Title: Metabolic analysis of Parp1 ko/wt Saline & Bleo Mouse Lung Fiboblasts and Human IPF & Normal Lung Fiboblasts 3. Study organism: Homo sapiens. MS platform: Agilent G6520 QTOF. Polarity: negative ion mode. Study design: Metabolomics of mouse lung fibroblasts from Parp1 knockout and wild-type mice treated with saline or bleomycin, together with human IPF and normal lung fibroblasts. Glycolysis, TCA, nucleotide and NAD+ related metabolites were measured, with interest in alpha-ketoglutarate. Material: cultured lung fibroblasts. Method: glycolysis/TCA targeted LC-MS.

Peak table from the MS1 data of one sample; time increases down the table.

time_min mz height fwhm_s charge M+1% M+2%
8.74 390.821 5.6e2 29 - - -
8.76 171.058 1.2e3 22 - - -
8.76 130.056 9.0e2 4 - - -
8.76 113.022 5.8e2 43 - - -
8.79 284.266 1.5e3 75 - - -
8.79 157.049 1.0e3 13 - - -
8.79 269.246 8.8e2 20 - - -
8.79 138.020 6.0e2 21 - - -
8.81 278.149 1.6e3 10 - - -
8.81 203.086 7.5e2 7 - - -
8.83 824.542 9.8e2 27 - - -
8.83 174.990 9.5e2 38 - - -
8.83 143.070 7.3e2 28 - - -
8.83 168.076 7.1e2 13 - - -
8.84 1046.008 9.4e2 84 - - -
8.86 253.219 1.1e3 7 - - -
8.86 151.043 1.0e3 13 - - -
8.86 253.999 8.7e2 16 - - -
8.86 796.025 7.5e2 7 - - -
8.86 756.479 7.0e2 28 - - -
8.86 999.023 6.4e2 18 - - -
8.86 303.234 6.1e2 11 - - -
8.88 208.072 1.2e3 10 - - -
8.88 330.200 8.0e2 18 - - -
8.88 115.040 6.8e2 16 - - -
8.89 1007.998 9.8e2 31 - - -
8.89 330.206 6.7e2 17 - - -
8.89 386.820 6.3e2 34 - - -
8.89 280.978 5.9e2 41 - - -
8.91 131.078 9.8e2 12 - - -
8.91 206.079 8.1e2 20 - - -
8.91 514.282 7.4e2 13 - - -
8.93 824.538 9.4e2 13 - - -
8.94 387.017 5.8e2 10 - - -
8.96 189.112 7.8e2 17 - - -
8.96 884.005 6.9e2 70 - - -
8.98 151.051 1.4e3 5 - - -
8.98 357.931 8.9e2 21 - - -
8.98 897.017 8.6e2 76 - - -
8.98 1176.235 8.3e2 141 - - -
8.98 248.043 7.7e2 28 - - -
8.98 935.966 7.5e2 9 - - -
8.98 202.048 6.7e2 16 - - -
8.98 828.991 6.3e2 24 - - -
8.99 802.560 9.5e2 23 1 57 -
8.99 352.107 6.9e2 25 - - -
9.01 427.259 1.1e3 7 - - -
9.01 391.282 9.9e2 20 - - -
9.01 684.599 5.6e2 22 - - -
9.03 263.055 6.3e2 13 - - -
9.03 199.168 5.8e2 15 - - -
9.04 325.023 1.2e3 14 - - -
9.04 269.241 6.3e2 13 - - -
9.04 208.935 6.3e2 9 - - -
9.08 345.086 9.2e2 23 - - -
9.08 380.987 5.9e2 39 - - -
9.08 304.052 5.8e2 27 - - -
9.08 968.992 5.6e2 8 - - -
9.09 143.107 1.4e3 9 - - -
9.09 339.033 1.1e3 18 - - -
9.09 223.020 8.0e2 20 - - -
9.09 357.926 6.2e2 10 - - -
9.09 150.934 6.0e2 32 - - -
9.09 187.095 5.8e2 5 - - -
9.11 215.032 1.6e3 42 - - -
9.11 254.001 1.2e3 16 - - -
9.11 117.057 8.9e2 7 - - -
9.11 816.573 6.2e2 26 - - -
9.11 255.997 6.2e2 25 - - -
9.13 225.077 6.6e2 10 - - -
9.13 240.022 6.5e2 26 - - -
9.13 773.523 5.9e2 18 - - -
9.14 262.067 1.4e3 37 - - -
9.14 187.131 6.1e2 15 - - -
9.14 203.102 6.1e2 11 - - -
9.14 134.056 5.9e2 23 - - -
9.14 211.064 5.8e2 17 - - -
9.14 311.166 5.8e2 24 - - -
9.16 274.053 8.8e2 9 - - -
9.16 734.497 8.3e2 14 - - -
9.16 387.015 7.7e2 8 - - -
9.16 267.225 7.4e2 12 - - -
9.16 481.968 7.2e2 6 - - -
9.16 92.927 6.9e2 32 - - -
9.16 201.035 6.8e2 10 - - -
9.18 347.005 9.5e2 11 - - -
9.18 279.229 6.2e2 23 - - -
9.18 115.037 6.0e2 15 - - -
9.19 172.096 9.1e2 24 - - -
9.19 392.131 7.9e2 12 - - -
9.19 276.053 6.8e2 19 - - -
9.19 98.061 6.8e2 18 - - -
9.19 174.990 6.4e2 23 - - -
9.23 135.035 1.5e3 12 - - -
9.23 117.055 1.2e3 22 - - -
9.23 157.084 8.0e2 16 - - -
9.23 383.119 6.0e2 29 - - -
9.24 208.934 7.3e2 17 - - -
9.26 208.071 1.1e3 55 - - -
9.26 286.097 8.8e2 11 - - -
9.26 183.961 6.1e2 10 - - -
9.28 305.247 6.9e2 12 - - -
9.29 228.161 1.5e3 18 - - -
9.29 177.041 1.1e3 13 - - -
9.29 345.008 6.8e2 28 - - -
9.29 249.973 6.6e2 32 - - -
9.31 182.071 1.5e3 31 - - -
9.31 223.021 7.9e2 14 - - -
9.31 693.978 7.1e2 9 - - -
9.31 969.000 6.7e2 20 - - -
9.31 143.069 6.1e2 40 - - -
9.33 323.107 1.0e3 35 - - -
9.33 380.994 7.6e2 18 - - -
9.33 303.232 7.1e2 44 - - -
9.33 223.017 6.3e2 9 - - -
9.33 757.975 6.3e2 32 - - -
9.33 999.016 6.1e2 72 - - -
9.33 808.505 5.7e2 11 - - -
9.34 225.075 7.0e2 9 - - -
9.36 129.088 1.2e3 40 - - -
9.36 293.169 7.4e2 28 - - -
9.36 347.242 6.3e2 20 - - -
9.36 113.021 5.6e2 39 - - -
9.38 131.080 1.1e3 31 - - -
9.38 202.109 8.4e2 5 - - -
9.39 305.023 1.2e3 23 - - -
9.39 183.005 8.6e2 44 - - -
9.39 269.246 8.3e2 25 - - -
9.39 345.083 6.7e2 8 - - -
9.41 275.103 1.1e3 18 - - -
9.41 780.027 1.0e3 62 - - -
9.41 127.007 5.8e2 11 - - -
9.43 136.891 7.0e2 22 - - -
9.44 177.036 1.0e3 18 - - -
9.46 227.065 8.5e2 11 - - -
9.46 218.996 7.9e2 15 - - -
9.48 154.944 5.8e2 27 - - -
9.48 79.957 5.7e2 35 - - -
9.49 193.054 1.5e3 53 - - -
9.49 174.086 8.0e2 8 - - -
9.51 273.127 1.3e3 16 - - -
9.51 499.048 8.7e2 12 - - -
9.51 221.083 7.0e2 10 - - -
9.51 199.169 6.4e2 26 - - -
9.51 271.086 5.8e2 8 - - -
9.53 164.071 6.4e2 33 - - -
9.53 250.033 6.2e2 20 - - -
9.54 187.104 1.2e3 15 - - -
9.54 269.241 6.8e2 9 - - -
9.54 417.073 6.0e2 44 - - -
9.56 897.023 8.1e2 20 - - -
9.56 357.931 7.3e2 22 - - -
9.56 173.116 6.5e2 20 - - -
9.58 581.957 1.5e3 41 - - -
9.58 171.101 9.0e2 15 - - -
9.58 347.006 7.8e2 18 - - -
9.58 272.996 6.9e2 10 - - -
9.58 235.177 6.6e2 9 - - -
9.59 174.989 8.5e2 13 - - -
9.59 191.057 7.3e2 17 - - -
9.59 796.017 6.0e2 15 - - -
9.61 199.166 5.9e2 15 - - -
9.66 813.542 7.7e2 19 - - -
9.66 248.041 7.5e2 24 - - -
9.66 134.058 6.0e2 7 - - -
9.68 174.082 8.3e2 7 - - -
9.68 325.020 5.6e2 6 - - -
9.69 1005.975 1.1e3 17 - - -
9.69 299.001 1.0e3 55 - - -
9.69 116.972 9.6e2 34 - - -
9.69 269.247 8.3e2 22 - - -
9.69 187.107 7.6e2 14 - - -
9.69 330.119 7.0e2 11 - - -
9.71 994.028 6.9e2 27 1 51 -
9.73 241.119 1.2e3 22 - - -
9.73 188.093 7.6e2 17 - - -
9.73 200.053 7.0e2 15 - - -
9.74 117.058 8.1e2 9 - - -
9.76 152.002 1.3e3 21 - - -
9.76 118.150 9.5e2 19 - - -
9.78 308.035 9.5e2 10 - - -
9.79 223.019 7.9e2 6 - - -
9.81 305.020 1.2e3 13 - - -
9.81 223.023 1.0e3 19 - - -
9.81 715.971 5.5e2 11 - - -
9.83 314.112 5.9e2 7 - - -
9.83 380.994 5.8e2 17 - - -
9.83 307.106 5.5e2 14 - - -
9.84 117.054 8.8e2 13 - - -
9.86 235.179 6.6e2 31 - - -
9.88 347.011 7.0e2 30 - - -
9.88 176.991 6.7e2 11 - - -
9.88 340.998 5.6e2 14 - - -
9.89 177.038 7.5e2 8 - - -
9.89 199.168 6.2e2 41 - - -
9.89 183.010 6.0e2 6 - - -
9.91 287.100 5.7e2 37 - - -
9.91 113.021 5.7e2 8 - - -
9.93 302.074 1.2e3 23 - - -
9.93 253.217 9.5e2 31 - - -
